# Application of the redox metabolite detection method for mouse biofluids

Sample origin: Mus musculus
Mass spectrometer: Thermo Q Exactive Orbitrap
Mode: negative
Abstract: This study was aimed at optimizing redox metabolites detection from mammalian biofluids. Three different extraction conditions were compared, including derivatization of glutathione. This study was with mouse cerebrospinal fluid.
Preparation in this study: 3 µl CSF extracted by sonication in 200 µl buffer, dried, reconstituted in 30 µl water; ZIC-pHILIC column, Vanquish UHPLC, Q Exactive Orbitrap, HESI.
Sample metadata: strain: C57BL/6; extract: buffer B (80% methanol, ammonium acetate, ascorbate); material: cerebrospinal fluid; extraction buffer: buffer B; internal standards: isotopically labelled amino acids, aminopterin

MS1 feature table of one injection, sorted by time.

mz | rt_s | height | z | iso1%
140.966 | 394 | 1.5e4 | - | -
213.016 | 394 | 1.5e4 | - | -
242.078 | 396 | 5.9e4 | - | -
131.071 | 396 | 2.8e4 | - | -
257.925 | 396 | 2.5e4 | - | -
222.099 | 396 | 1.9e4 | - | -
206.163 | 396 | 1.6e4 | - | -
116.960 | 397 | 5.1e4 | - | -
276.932 | 397 | 3.9e4 | - | -
136.975 | 397 | 2.5e4 | - | -
192.103 | 397 | 1.7e4 | - | -
185.043 | 399 | 1.8e4 | - | -
236.174 | 399 | 1.7e4 | - | -
213.150 | 399 | 1.5e4 | - | -
204.913 | 400 | 6.8e4 | - | -
166.044 | 400 | 1.8e4 | - | -
297.917 | 400 | 1.6e4 | - | -
229.145 | 400 | 1.5e4 | - | -
260.929 | 402 | 2.8e4 | - | -
125.097 | 402 | 2.4e4 | - | -
329.063 | 402 | 2.0e4 | - | -
140.035 | 402 | 1.7e4 | - | -
125.024 | 402 | 1.7e4 | - | -
166.015 | 402 | 1.7e4 | - | -
137.987 | 402 | 1.6e4 | - | -
298.943 | 403 | 2.0e4 | - | -
132.030 | 403 | 2.7e4 | - | -
153.031 | 403 | 2.6e4 | - | -
166.958 | 403 | 2.3e4 | - | -
139.077 | 403 | 2.2e4 | - | -
170.082 | 403 | 2.1e4 | - | -
197.097 | 403 | 2.0e4 | - | -
183.139 | 403 | 1.6e4 | - | -
259.921 | 405 | 1.5e4 | - | -
169.087 | 406 | 3.8e4 | - | -
268.924 | 406 | 2.5e4 | - | -
125.061 | 406 | 2.2e4 | - | -
173.118 | 406 | 2.2e4 | - | -
191.108 | 406 | 1.6e4 | - | -
313.931 | 406 | 1.5e4 | - | -
197.958 | 408 | 2.2e4 | - | -
213.143 | 408 | 2.2e4 | - | -
252.073 | 408 | 1.8e4 | - | -
275.935 | 408 | 1.8e4 | - | -
293.143 | 408 | 1.6e4 | - | -
123.045 | 408 | 1.6e4 | - | -
72.970 | 408 | 1.5e4 | - | -
96.009 | 409 | 2.5e4 | - | -
358.881 | 409 | 2.1e4 | - | -
218.031 | 409 | 1.6e4 | - | -
93.019 | 411 | 3.4e4 | - | -
165.997 | 411 | 2.0e4 | - | -
123.009 | 411 | 2.0e4 | - | -
130.087 | 411 | 1.7e4 | - | -
269.078 | 412 | 2.7e4 | - | -
134.047 | 412 | 2.4e4 | - | -
398.874 | 412 | 1.6e4 | - | -
156.955 | 412 | 1.6e4 | - | -
320.896 | 414 | 7.1e4 | - | -
312.914 | 414 | 4.1e4 | - | -
152.996 | 414 | 3.3e4 | - | -
207.012 | 414 | 3.2e4 | - | -
196.011 | 414 | 3.2e4 | - | -
91.040 | 414 | 2.8e4 | - | -
132.868 | 414 | 2.8e4 | - | -
170.997 | 414 | 2.3e4 | - | -
465.304 | 414 | 1.9e4 | - | -
454.317 | 414 | 1.8e4 | - | -
236.096 | 414 | 1.5e4 | - | -
125.061 | 415 | 2.5e4 | - | -
294.135 | 415 | 2.2e4 | - | -
336.899 | 415 | 2.0e4 | - | -
298.943 | 415 | 1.7e4 | - | -
112.988 | 415 | 1.7e4 | - | -
294.904 | 417 | 5.8e4 | - | -
220.936 | 417 | 4.6e4 | - | -
185.118 | 417 | 3.5e4 | - | -
111.045 | 417 | 2.8e4 | - | -
152.044 | 417 | 1.7e4 | - | -
236.174 | 417 | 1.7e4 | - | -
172.970 | 417 | 1.6e4 | - | -
291.161 | 417 | 1.5e4 | - | -
212.075 | 417 | 1.5e4 | - | -
334.897 | 418 | 6.2e4 | - | -
187.098 | 418 | 4.7e4 | - | -
90.028 | 418 | 2.6e4 | - | -
159.103 | 418 | 2.3e4 | - | -
394.851 | 418 | 2.0e4 | - | -
213.150 | 418 | 1.5e4 | - | -
180.034 | 418 | 1.5e4 | - | -
319.900 | 420 | 1.8e4 | - | -
140.035 | 420 | 1.6e4 | - | -
398.874 | 420 | 1.5e4 | - | -
394.966 | 421 | 3.6e4 | - | -
146.966 | 421 | 6.8e4 | - | -
124.991 | 421 | 6.6e4 | - | -
200.020 | 421 | 6.4e4 | - | -
298.914 | 421 | 6.0e4 | 1 | 19
116.072 | 421 | 6.0e4 | - | -
269.078 | 421 | 5.0e4 | - | -
360.889 | 421 | 3.5e4 | - | -
169.087 | 421 | 3.5e4 | - | -
194.940 | 421 | 3.3e4 | - | -
280.903 | 421 | 3.3e4 | - | -
88.988 | 421 | 3.3e4 | - | -
173.958 | 421 | 3.3e4 | - | -
149.995 | 421 | 3.2e4 | - | -
310.878 | 421 | 2.9e4 | - | -
277.145 | 421 | 2.9e4 | - | -
238.128 | 421 | 2.6e4 | - | -
206.047 | 421 | 1.8e4 | - | -
134.866 | 421 | 1.7e4 | - | -
236.979 | 421 | 1.6e4 | - | -
112.004 | 421 | 1.5e4 | - | -
93.019 | 423 | 3.4e4 | - | -
180.958 | 423 | 3.2e4 | - | -
328.880 | 423 | 2.8e4 | - | -
140.966 | 423 | 2.2e4 | - | -
99.020 | 423 | 2.2e4 | - | -
160.025 | 423 | 2.1e4 | - | -
121.041 | 423 | 1.9e4 | - | -
236.106 | 423 | 1.5e4 | - | -
329.063 | 423 | 1.5e4 | - | -
420.855 | 424 | 2.2e4 | - | -
125.024 | 424 | 1.8e4 | - | -
250.153 | 424 | 1.6e4 | - | -
460.848 | 424 | 1.6e4 | - | -
244.906 | 426 | 5.6e4 | - | -
134.047 | 426 | 2.9e4 | - | -
166.023 | 426 | 2.0e4 | - | -
77.970 | 426 | 2.0e4 | - | -
108.046 | 426 | 1.9e4 | - | -
282.911 | 426 | 1.9e4 | - | -
280.207 | 426 | 1.6e4 | - | -
114.020 | 427 | 3.1e4 | - | -
169.087 | 427 | 3.0e4 | - | -
197.958 | 427 | 1.9e4 | - | -
206.163 | 427 | 1.8e4 | - | -
290.052 | 427 | 1.8e4 | - | -
166.044 | 427 | 1.7e4 | - | -
211.145 | 427 | 1.6e4 | - | -
188.093 | 427 | 1.5e4 | - | -
309.175 | 429 | 5.6e4 | - | -
266.151 | 429 | 4.2e4 | - | -
285.073 | 429 | 3.0e4 | - | -
134.973 | 429 | 2.7e4 | - | -
350.871 | 429 | 2.4e4 | - | -
269.212 | 429 | 2.2e4 | - | -
105.056 | 429 | 2.0e4 | - | -
321.211 | 429 | 1.8e4 | - | -
397.228 | 429 | 1.8e4 | - | -
125.036 | 429 | 1.6e4 | - | -
381.233 | 429 | 1.5e4 | - | -
200.020 | 430 | 7.9e4 | - | -
189.997 | 430 | 6.7e4 | - | -
124.991 | 430 | 5.9e4 | - | -
394.966 | 430 | 5.2e4 | - | -
239.140 | 430 | 4.7e4 | - | -
169.014 | 430 | 4.6e4 | - | -
400.869 | 430 | 3.3e4 | - | -
240.015 | 430 | 2.6e4 | - | -
244.986 | 430 | 2.6e4 | - | -
249.042 | 430 | 2.3e4 | - | -
238.128 | 430 | 2.1e4 | - | -
298.156 | 430 | 2.0e4 | - | -
250.948 | 430 | 1.9e4 | - | -
130.931 | 430 | 1.7e4 | - | -
123.045 | 430 | 1.7e4 | - | -
279.036 | 430 | 1.6e4 | - | -
233.028 | 432 | 7.2e4 | - | -
112.040 | 432 | 2.3e4 | - | -
105.936 | 432 | 2.1e4 | - | -
144.030 | 432 | 1.7e4 | - | -
192.103 | 432 | 1.6e4 | - | -
191.108 | 432 | 1.6e4 | - | -
312.011 | 432 | 1.5e4 | - | -
220.147 | 433 | 4.0e4 | - | -
166.994 | 433 | 3.4e4 | - | -
285.974 | 433 | 2.5e4 | - | -
170.997 | 433 | 2.1e4 | - | -
416.843 | 433 | 1.9e4 | - | -
145.087 | 433 | 1.8e4 | - | -
306.898 | 433 | 1.6e4 | - | -
286.970 | 435 | 6.8e4 | - | -
169.124 | 435 | 3.9e4 | - | -
232.966 | 435 | 3.3e4 | - | -
166.066 | 435 | 1.9e4 | - | -
209.993 | 435 | 1.8e4 | - | -
426.861 | 435 | 1.6e4 | - | -
105.014 | 436 | 3.2e4 | - | -
72.993 | 436 | 2.9e4 | - | -
153.020 | 436 | 2.2e4 | - | -
168.013 | 436 | 2.1e4 | - | -
167.038 | 436 | 2.0e4 | - | -
123.009 | 436 | 1.9e4 | - | -
272.958 | 436 | 1.7e4 | - | -
156.955 | 436 | 1.7e4 | - | -
141.019 | 436 | 1.6e4 | - | -
134.047 | 438 | 4.1e4 | - | -
303.985 | 438 | 2.9e4 | - | -
